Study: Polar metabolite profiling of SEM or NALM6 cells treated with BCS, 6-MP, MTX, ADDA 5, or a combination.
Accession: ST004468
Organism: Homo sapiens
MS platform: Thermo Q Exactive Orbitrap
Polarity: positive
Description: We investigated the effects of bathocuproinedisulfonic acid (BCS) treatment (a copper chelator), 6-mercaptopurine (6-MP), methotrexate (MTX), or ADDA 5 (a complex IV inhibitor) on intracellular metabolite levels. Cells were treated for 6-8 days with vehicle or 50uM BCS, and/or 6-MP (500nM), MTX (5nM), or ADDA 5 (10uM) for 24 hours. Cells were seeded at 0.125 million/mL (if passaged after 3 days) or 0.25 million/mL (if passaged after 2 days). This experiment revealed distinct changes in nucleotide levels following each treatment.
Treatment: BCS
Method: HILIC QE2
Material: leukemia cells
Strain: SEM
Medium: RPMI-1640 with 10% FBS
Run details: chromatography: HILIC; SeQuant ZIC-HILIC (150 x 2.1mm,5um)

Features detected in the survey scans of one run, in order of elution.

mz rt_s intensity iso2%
270.884 1096 2.0e5 -
376.848 1097 1.8e5 -
464.844 1097 1.8e5 -
398.872 1097 1.5e5 -
149.023 1105 1.3e6 -
129.139 1105 6.3e5 -
74.096 1106 1.5e6 -
130.958 1106 1.2e6 -
237.163 1106 1.6e5 -
163.112 1108 1.5e5 -
128.942 1109 3.7e5 -
128.913 1112 6.2e5 -
84.963 1112 4.2e5 -
781.301 1112 3.4e5 -
128.940 1112 2.1e5 -
128.926 1112 1.5e5 -
74.096 1113 1.2e6 -
234.928 1113 9.1e5 -
128.966 1113 3.6e5 -
447.347 1113 3.0e5 -
398.840 1115 6.7e5 -
784.733 1115 5.8e5 -
929.758 1115 3.0e5 -
112.112 1115 2.9e5 -
842.799 1115 2.7e5 -
549.868 1115 2.3e5 -
908.744 1115 2.3e5 -
918.266 1115 2.2e5 -
72.757 1115 1.9e5 -
180.964 1115 1.7e5 -
128.980 1115 1.7e5 -
128.961 1116 9.2e5 -
158.165 1116 8.1e5 -
169.980 1116 4.7e5 -
812.302 1116 4.2e5 -
946.791 1116 3.5e5 -
128.940 1116 2.9e5 -
532.833 1116 2.6e5 -
846.745 1116 2.5e5 -
876.274 1116 2.4e5 -
274.790 1116 2.0e5 -
128.915 1118 9.4e5 -
659.776 1118 8.4e5 -
677.811 1118 5.7e5 -
824.763 1118 4.8e5 -
770.311 1118 4.5e5 -
504.804 1118 3.9e5 -
677.310 1118 3.9e5 -
739.311 1118 3.6e5 -
890.699 1118 3.1e5 -
510.850 1118 2.8e5 -
316.187 1118 2.8e5 -
542.321 1118 2.6e5 -
784.775 1118 2.1e5 -
234.076 1118 2.0e5 -
250.948 1118 1.9e5 -
551.339 1118 1.8e5 -
376.858 1118 1.5e5 -
128.960 1119 1.7e6 -
826.737 1119 1.6e6 -
742.755 1119 1.6e6 -
875.774 1119 1.3e6 -
870.700 1119 1.2e6 -
950.737 1119 1.1e6 -
645.809 1119 1.1e6 -
603.819 1119 1.0e6 -
398.884 1119 7.7e5 -
610.864 1119 6.9e5 -
740.782 1119 6.9e5 -
571.849 1119 5.6e5 -
817.718 1119 5.2e5 -
528.854 1119 5.0e5 -
319.903 1119 4.8e5 -
758.817 1119 4.5e5 -
356.913 1119 4.1e5 -
793.763 1119 4.0e5 -
805.758 1119 3.8e5 -
708.311 1119 3.6e5 -
885.795 1119 3.4e5 -
972.719 1119 3.3e5 -
75.200 1119 2.9e5 -
636.764 1119 2.3e5 -
646.311 1119 2.2e5 -
77.642 1119 2.2e5 -
400.837 1119 2.1e5 -
209.972 1119 1.8e5 -
79.647 1119 1.5e5 -
546.794 1119 1.4e5 -
519.839 1121 1.4e6 -
696.818 1121 1.4e6 -
594.802 1121 1.3e6 -
694.845 1121 1.1e6 -
687.799 1121 1.1e6 -
864.782 1121 1.1e6 -
625.786 1121 1.0e6 -
853.792 1121 8.8e5 -
848.718 1121 7.8e5 -
897.755 1121 7.7e5 -
778.827 1121 7.4e5 -
466.855 1121 4.8e5 -
674.835 1121 4.4e5 -
422.884 1121 4.3e5 -
73.196 1121 4.1e5 -
572.850 1121 3.8e5 -
773.754 1121 3.4e5 -
862.809 1121 3.4e5 -
462.877 1121 3.1e5 -
604.321 1121 3.1e5 -
213.146 1121 3.0e5 -
302.904 1121 2.5e5 -
500.329 1121 2.1e5 -
467.343 1121 2.0e5 -
70.315 1121 2.0e5 -
570.810 1121 2.0e5 -
91.421 1121 1.8e5 -
408.868 1121 1.7e5 -
100.752 1121 1.4e5 -
86.974 1121 1.4e5 -
623.827 1122 1.6e6 -
212.936 1122 1.6e6 -
665.819 1122 1.5e6 -
791.791 1122 1.3e6 -
718.800 1122 1.3e6 -
561.828 1122 1.3e6 -
769.809 1122 1.2e6 -
550.838 1122 1.2e6 -
932.702 1122 1.1e6 -
954.683 1122 1.0e6 -
678.768 1122 9.9e5 -
802.782 1122 9.2e5 -
477.846 1122 8.7e5 -
917.766 1122 8.4e5 -
413.859 1122 8.1e5 -
709.781 1122 7.6e5 -
601.847 1122 7.5e5 -
84.963 1122 6.4e5 -
959.755 1122 5.9e5 -
559.855 1122 5.6e5 -
979.764 1122 4.9e5 -
413.265 1122 4.6e5 -
248.931 1122 4.5e5 -
170.950 1122 4.0e5 -
815.746 1122 3.8e5 -
919.737 1122 3.8e5 -
837.719 1122 3.3e5 -
311.218 1122 3.0e5 -
70.754 1122 3.0e5 -
544.797 1122 2.8e5 -
994.702 1122 2.5e5 -
792.292 1122 2.1e5 -
84.970 1122 1.9e5 -
509.348 1122 1.8e5 -
72.081 1122 1.5e5 -
711.755 1124 1.4e6 -
780.800 1124 1.3e6 -
727.819 1124 1.2e6 -
656.800 1124 1.1e6 -
612.836 1124 1.1e6 -
749.799 1124 1.1e6 -
948.764 1124 1.1e6 -
729.791 1124 1.0e6 -
811.802 1124 1.0e6 -
539.847 1124 9.5e5 -
813.773 1124 9.0e5 -
583.810 1124 8.9e5 -
895.783 1124 5.9e5 -
751.772 1124 5.1e5 -
660.778 1124 4.2e5 -
689.772 1124 4.2e5 -
438.832 1124 4.0e5 -
635.320 1124 4.0e5 -
666.320 1124 3.9e5 -
572.821 1124 3.6e5 -
446.878 1124 3.5e5 -
610.767 1124 2.4e5 -
854.293 1124 2.1e5 -
100.752 1124 1.9e5 -
70.753 1124 1.5e5 -
466.841 1125 1.7e6 -
605.791 1125 1.6e6 -
685.827 1125 1.3e6 -
274.925 1125 1.1e6 -
866.759 1125 9.4e5 -
667.792 1125 9.0e5 -
886.763 1125 8.0e5 -
340.903 1125 7.4e5 -
625.801 1125 7.3e5 -
332.868 1125 7.1e5 -
316.920 1125 6.8e5 -
937.774 1125 6.2e5 -
128.963 1125 6.0e5 -
157.083 1125 5.9e5 -
910.720 1125 5.8e5 -
526.831 1125 5.2e5 -
128.938 1125 4.8e5 -
976.664 1125 4.6e5 -
804.726 1125 4.2e5 -
520.339 1125 3.7e5 -
657.302 1125 3.3e5 -
624.329 1125 3.2e5 -
814.275 1125 3.0e5 -
104.008 1125 2.1e5 -
877.745 1125 1.8e5 -
991.258 1125 1.8e5 -
77.640 1125 1.7e5 -
80.085 1125 1.6e5 -
89.416 1125 1.4e5 -
84.532 1125 1.4e5 -
707.810 1126 1.5e6 -
448.849 1126 1.3e6 -
643.837 1126 9.5e5 -
833.783 1126 9.2e5 -
274.897 1126 9.2e5 -
855.764 1126 7.2e5 -
572.805 1126 5.9e5 -
340.864 1126 5.9e5 -
731.751 1126 5.8e5 -
497.855 1126 5.6e5 -
907.777 1126 5.2e5 -
762.764 1126 5.1e5 -
128.969 1126 4.9e5 -
981.737 1126 4.0e5 -
781.303 1126 3.7e5 -
835.755 1126 3.6e5 -
380.853 1126 3.4e5 -
697.320 1126 3.2e5 -
488.868 1126 3.1e5 -
761.793 1126 2.8e5 -
315.936 1126 2.6e5 -
85.219 1126 2.2e5 -
930.725 1126 2.1e5 -
358.880 1126 2.1e5 -
766.740 1126 1.9e5 -
306.263 1126 1.7e5 -
435.855 1128 1.0e6 -
292.876 1128 1.0e6 -
128.992 1128 9.9e5 -
771.782 1128 7.3e5 -
509.849 1128 6.6e5 -
593.806 1128 6.2e5 -
393.863 1128 6.0e5 -
970.745 1128 5.0e5 -
889.744 1128 4.6e5 -
358.917 1128 3.3e5 -
320.904 1128 3.2e5 -
700.795 1128 3.1e5 -
593.330 1128 3.0e5 -
801.813 1128 2.9e5 -
834.284 1128 2.8e5 -
193.131 1128 2.5e5 -
84.963 1129 5.4e5 -
888.738 1129 4.2e5 -
717.830 1129 4.0e5 -
939.747 1129 3.9e5 -
686.329 1129 3.3e5 -
655.329 1129 3.2e5 -
334.865 1129 3.1e5 -
615.311 1129 3.0e5 -
294.873 1129 2.8e5 -
907.276 1129 2.4e5 -
235.013 1129 2.2e5 -
75.200 1129 2.0e5 -
203.223 1129 1.5e5 -
274.935 1131 5.3e5 -
226.904 1131 3.1e5 -
150.027 1131 1.9e5 -
613.338 1131 1.6e5 -
169.949 1132 5.1e5 -
447.347 1132 2.3e5 -
315.905 1132 2.0e5 -
79.021 1132 2.0e5 -
208.933 1132 1.9e5 -
72.758 1134 1.6e5 -
822.743 1134 1.6e5 -
128.993 1135 5.6e5 -
131.086 1135 4.9e5 -
119.086 1135 4.3e5 -
158.154 1135 2.2e5 -
234.823 1135 1.8e5 -
186.912 1135 1.7e5 -
128.974 1135 1.4e5 -
292.908 1137 2.7e5 -
128.970 1137 2.2e5 -
226.936 1138 2.3e5 -
890.699 1138 1.5e5 -
115.123 1139 2.1e5 -
119.090 1139 1.6e5 -
89.060 1139 1.5e5 -
296.131 1142 1.5e5 -
237.163 1142 1.5e5 -
133.079 1142 1.4e5 -
136.062 1144 1.3e5 -
135.080 1145 5.1e5 -
191.164 1145 1.4e5 -
135.102 1147 8.1e5 -
159.113 1147 2.2e5 -
147.168 1147 1.9e5 -
163.112 1147 1.5e5 -
420.331 1147 1.5e5 -
74.096 1148 1.5e6 -
139.123 1150 5.4e5 -
568.783 1151 4.8e5 -
674.746 1151 2.0e5 -
630.783 1151 1.7e5 -
692.782 1151 1.5e5 -
546.802 1151 1.5e5 -
524.820 1151 1.4e5 -
670.802 1151 1.3e5 -
396.847 1153 1.3e6 6
462.819 1153 8.3e5 -
502.812 1153 5.3e5 -
334.873 1153 2.7e5 -
418.856 1153 2.2e5 -
224.912 1153 2.2e5 -
440.838 1153 2.1e5 -
608.776 1153 2.1e5 -
652.766 1153 1.4e5 -
330.876 1153 1.3e5 -
184.920 1154 1.4e6 -
584.758 1154 3.4e5 -
518.786 1154 2.9e5 -
624.749 1154 1.5e5 -
144.921 1154 1.5e5 -
690.720 1154 1.4e5 -
312.891 1154 1.4e5 -
144.923 1154 1.4e5 -
412.822 1156 7.7e5 -
478.793 1156 5.1e5 -
600.731 1156 2.2e5 -
456.812 1156 1.5e5 -
268.902 1156 1.3e5 -
372.829 1157 1.1e6 -
494.768 1157 4.0e5 -
534.760 1157 2.1e5 -
350.847 1157 1.8e5 -
144.922 1157 1.6e5 -
616.705 1157 1.6e5 -
374.827 1157 1.5e5 -
434.829 1157 1.5e5 -
80.954 1157 1.5e5 -
428.795 1159 4.9e5 -
550.734 1159 1.3e5 -
200.894 1160 1.0e6 -
388.803 1160 8.4e5 -
510.741 1160 3.4e5 -
160.895 1160 1.7e5 -
390.801 1160 1.6e5 -
366.821 1160 1.5e5 -
202.892 1160 1.4e5 -
450.804 1160 1.4e5 -
472.786 1160 1.3e5 -
322.831 1162 1.3e6 21
444.770 1162 3.8e5 -
526.716 1162 3.4e5 -
406.775 1162 1.8e5 -
404.777 1163 5.9e5 -
460.744 1163 3.0e5 -
179.064 1163 1.6e5 -
466.777 1163 1.4e5 -
542.690 1165 2.5e5 -
382.795 1165 2.3e5 -
160.908 1165 1.6e5 -
504.734 1165 1.4e5 -
228.195 1165 1.3e5 -
338.805 1166 1.0e6 26
216.868 1166 7.8e5 -
218.866 1166 1.9e5 -
260.857 1166 1.8e5 -
332.162 1166 1.6e5 -
482.751 1168 1.5e5 -
420.751 1169 5.1e5 -
356.777 1169 2.7e5 -
476.717 1169 2.5e5 -
558.662 1169 1.9e5 -
544.752 1169 1.4e5 -
176.867 1169 1.3e5 -
96.928 1171 8.5e5 -
180.871 1171 2.8e5 -
422.749 1171 1.7e5 -
438.723 1171 1.6e5 -
520.708 1171 1.5e5 -
316.785 1173 3.2e5 -
232.841 1173 3.1e5 -
314.787 1174 9.4e5 -
354.779 1174 8.5e5 -
436.725 1174 3.6e5 -
398.769 1174 2.4e5 -
492.691 1174 1.5e5 -
414.743 1174 1.4e5 -
498.725 1174 1.4e5 -
370.753 1176 3.6e5 -
250.051 1176 2.3e5 -
276.831 1176 2.1e5 -
176.869 1176 1.5e5 -
574.637 1177 1.3e5 -
74.096 1179 1.4e6 -
372.751 1179 1.5e5 -
560.725 1179 1.4e5 -
214.090 1180 1.4e5 -
143.040 1196 1.4e5 -
239.139 1197 1.3e5 -
212.095 1199 1.0e6 -
123.040 1199 3.2e5 -
164.067 1199 1.8e5 -
